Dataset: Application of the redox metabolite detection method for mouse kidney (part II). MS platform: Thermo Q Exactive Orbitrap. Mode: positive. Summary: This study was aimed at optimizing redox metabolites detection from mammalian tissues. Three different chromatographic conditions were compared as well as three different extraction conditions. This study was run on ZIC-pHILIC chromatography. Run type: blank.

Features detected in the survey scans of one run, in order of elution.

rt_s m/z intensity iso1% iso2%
1016 154.123 3.7e4 - -
1016 448.290 3.1e4 - -
1016 296.207 3.1e4 - -
1016 130.123 3.1e4 - -
1016 221.117 2.9e4 - -
1016 140.107 2.9e4 - -
1018 376.938 3.4e4 - -
1019 452.881 1.6e5 - -
1019 220.199 3.7e4 - -
1021 324.217 4.2e4 - -
1021 236.149 3.4e4 - -
1021 201.149 3.2e4 - -
1022 832.239 4.1e4 - -
1022 250.165 3.6e4 - -
1022 278.941 3.5e4 - -
1022 129.127 3.2e4 - -
1023 199.133 4.8e4 - -
1023 186.113 4.3e4 - -
1023 185.941 3.7e4 - -
1023 175.112 3.7e4 - -
1023 203.128 3.2e4 - -
1025 251.070 3.3e4 - -
1025 130.050 3.3e4 - -
1025 377.934 3.2e4 - -
1026 213.149 4.2e4 - -
1026 288.253 4.0e4 - -
1026 403.305 3.8e4 - -
1026 89.071 3.5e4 - -
1026 297.192 3.0e4 - -
1028 202.964 4.2e4 - -
1028 125.107 3.7e4 - -
1028 193.134 3.6e4 - -
1028 244.154 3.1e4 - -
1028 212.149 2.8e4 - -
1029 248.185 3.2e4 - -
1031 218.936 3.5e4 - -
1031 167.143 3.3e4 - -
1032 234.951 5.7e4 - -
1032 318.939 4.7e4 - -
1032 185.165 3.5e4 - -
